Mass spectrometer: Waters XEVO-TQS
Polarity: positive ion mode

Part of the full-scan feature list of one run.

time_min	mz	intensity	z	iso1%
5.76	220.394	1.3e8	-	-
5.76	220.330	1.3e8	-	-
5.76	220.266	1.3e8	-	-
5.76	220.202	1.3e8	-	-
5.76	220.138	1.3e8	-	-
5.76	220.010	1.3e8	-	-
5.76	219.946	1.3e8	-	-
5.76	219.882	1.3e8	-	-
5.76	219.818	1.3e8	-	-
5.76	219.754	1.3e8	-	-
5.76	219.690	1.3e8	-	-
5.76	220.074	1.3e8	-	-
5.76	277.193	1.3e8	-	-
5.76	277.257	1.3e8	-	-
5.76	277.321	1.3e8	-	-
5.76	277.385	1.3e8	-	-
5.76	277.449	1.3e8	-	-
5.76	276.873	1.3e8	-	-
5.76	276.809	1.3e8	-	-
5.76	277.513	1.3e8	-	-
5.76	218.601	1.3e8	-	-
6.03	145.149	1.3e8	-	-
6.07	144.765	1.3e8	-	-
6.10	145.021	1.3e8	-	-
6.30	744.197	1.3e8	-	-
6.30	744.261	1.3e8	-	-
6.30	744.517	1.3e8	-	-
6.30	788.051	1.3e8	-	-
6.30	788.115	1.3e8	-	-
6.30	788.179	1.3e8	-	-
6.30	788.627	1.3e8	-	-
6.30	788.563	1.3e8	-	-
6.30	788.499	1.3e8	-	-
6.30	788.435	1.3e8	-	-
6.30	788.371	1.3e8	-	-
6.30	788.307	1.3e8	-	-
6.30	788.243	1.3e8	-	-
6.30	744.965	1.3e8	-	-
6.30	744.069	1.3e8	-	-
6.30	788.947	1.3e8	-	-
6.30	788.755	1.3e8	-	-
6.30	744.389	1.3e8	-	-
6.30	744.453	1.3e8	-	-
6.30	744.133	1.3e8	-	-
6.30	789.075	1.3e8	-	-
6.30	745.029	1.3e8	-	-
6.30	744.645	1.3e8	-	-
6.30	788.691	1.3e8	-	-
6.30	832.096	1.3e8	-	-
6.30	832.161	1.3e8	-	-
6.30	787.987	1.3e8	-	-
6.30	744.004	1.3e8	-	-
6.30	744.325	1.3e8	-	-
6.30	789.011	1.3e8	-	-
6.30	789.139	1.3e8	-	-
6.30	832.288	1.3e8	-	-
6.30	491.499	1.3e8	-	-
6.30	832.609	1.3e8	-	-
6.30	832.224	1.3e8	-	-
6.30	745.157	1.3e8	-	-
6.30	744.709	1.3e8	-	-
6.30	832.417	1.3e8	-	-
6.30	832.481	1.3e8	-	-
6.30	744.581	1.3e8	-	-
6.30	745.093	1.3e8	-	-
6.30	491.435	1.3e8	-	-
6.30	491.371	1.3e8	-	-
6.30	832.545	1.3e8	-	-
6.30	788.819	1.3e8	-	-
6.30	700.534	1.3e8	-	-
6.30	833.057	1.3e8	-	-
6.30	788.883	1.3e8	-	-
6.30	744.901	1.3e8	-	-
6.30	789.203	1.3e8	-	-
6.30	743.940	1.3e8	-	-
6.30	832.673	1.2e8	-	-
6.34	832.353	1.3e8	-	-
6.37	144.893	1.3e8	-	-
6.37	144.829	1.3e8	-	-
6.37	144.701	1.3e8	-	-
6.37	145.213	1.3e8	-	-
6.37	144.637	1.3e8	-	-
6.41	144.957	1.3e8	-	-
6.41	145.085	1.3e8	-	-
6.41	144.573	1.2e8	-	-
6.47	288.079	1.3e8	-	-
6.47	288.143	1.3e8	-	-
6.47	288.207	1.3e8	-	-
6.47	288.271	1.3e8	-	-
6.47	288.335	1.3e8	-	-
6.47	288.399	1.3e8	-	-
6.47	288.015	1.3e8	-	-
6.47	288.463	1.3e8	-	-
6.47	288.527	1.3e8	-	-
6.47	288.591	1.3e8	-	-
6.47	287.951	1.3e8	-	-
6.47	287.822	1.3e8	-	-
6.47	287.887	1.3e8	-	-
6.47	288.719	1.3e8	-	-
6.47	288.783	1.3e8	-	-
6.47	288.655	1.3e8	-	-
6.47	287.758	1.3e8	-	-
6.54	288.847	1.3e8	-	-
6.54	288.911	1.2e8	-	-
6.64	359.602	1.3e8	-	-
6.64	361.202	1.3e8	-	-
6.64	361.010	1.3e8	-	-
6.64	360.882	1.3e8	-	-
6.64	360.818	1.3e8	-	-
6.64	360.562	1.3e8	-	-
6.64	360.434	1.3e8	-	-
6.64	359.538	1.3e8	-	-
6.64	359.474	1.3e8	-	-
6.64	359.410	1.3e8	-	-
6.64	359.282	1.3e8	-	-
6.64	359.218	1.3e8	-	-
6.64	359.154	1.3e8	-	-
6.64	655.655	1.3e8	-	-
6.64	359.089	1.3e8	-	-
6.64	359.025	1.3e8	-	-
6.64	656.487	1.3e8	-	-
6.64	656.551	1.3e8	-	-
6.64	358.961	1.3e8	-	-
6.64	656.615	1.3e8	-	-
6.64	358.705	1.3e8	-	-
6.64	358.641	1.3e8	-	-
6.64	358.577	1.3e8	-	-
6.64	657.576	1.3e8	-	-
6.64	657.640	1.3e8	-	-
6.64	358.513	1.3e8	-	-
6.64	359.346	1.3e8	-	-
6.64	358.769	1.3e8	-	-
6.64	656.679	1.3e8	-	-
6.64	657.064	1.3e8	-	-
6.64	657.000	1.3e8	-	-
6.64	656.743	1.3e8	-	-
6.64	657.192	1.3e8	-	-
6.64	358.833	1.3e8	-	-
6.64	656.935	1.3e8	-	-
6.64	656.871	1.3e8	-	-
6.64	358.897	1.3e8	-	-
6.64	657.512	1.3e8	-	-
6.64	656.423	1.3e8	-	-
6.64	361.715	1.3e8	-	-
6.64	657.704	1.3e8	-	-
6.64	655.847	1.3e8	-	-
6.68	655.463	1.3e8	-	-
6.68	654.503	1.3e8	-	-
6.95	399.236	1.3e8	-	-
6.95	399.300	1.3e8	-	-
6.98	521.398	1.3e8	-	-
6.98	521.462	1.3e8	-	-
6.98	499.438	1.3e8	-	-
6.98	521.526	1.3e8	-	-
6.98	521.334	1.3e8	-	-
6.98	521.719	1.3e8	-	-
6.98	499.374	1.3e8	-	-
6.98	521.590	1.3e8	-	-
6.98	521.654	1.2e8	-	-
7.02	761.738	1.3e8	-	-
7.02	761.930	1.3e8	-	-
7.02	761.994	1.3e8	-	-
7.02	760.842	1.3e8	-	-
7.02	760.906	1.3e8	-	-
7.02	761.162	1.3e8	-	-
7.02	761.226	1.3e8	-	-
7.02	761.354	1.3e8	-	-
7.02	761.418	1.3e8	-	-
7.02	761.482	1.3e8	-	-
7.02	761.546	1.3e8	-	-
7.02	761.610	1.3e8	-	-
7.02	761.674	1.3e8	-	-
7.02	761.290	1.3e8	-	-
7.02	760.010	1.3e8	-	-
7.02	760.074	1.3e8	-	-
7.02	760.138	1.3e8	-	-
7.02	760.202	1.3e8	-	-
7.02	760.266	1.3e8	-	-
7.02	760.330	1.3e8	-	-
7.02	759.946	1.3e8	-	-
7.02	760.394	1.3e8	-	-
7.02	759.882	1.3e8	-	-
7.02	760.778	1.3e8	-	-
7.02	760.458	1.3e8	-	-
7.02	760.522	1.3e8	-	-
7.02	760.650	1.3e8	-	-
7.02	804.952	1.3e8	-	-
7.02	804.888	1.3e8	-	-
7.02	804.824	1.3e8	-	-
7.02	804.760	1.3e8	-	-
7.02	804.696	1.3e8	-	-
7.02	804.632	1.3e8	-	-
7.02	804.056	1.3e8	-	-
7.02	803.992	1.3e8	-	-
7.02	803.928	1.3e8	-	-
7.02	805.144	1.3e8	-	-
7.02	805.208	1.3e8	-	-
7.02	805.784	1.3e8	-	-
7.02	805.720	1.3e8	-	-
7.02	805.656	1.3e8	-	-
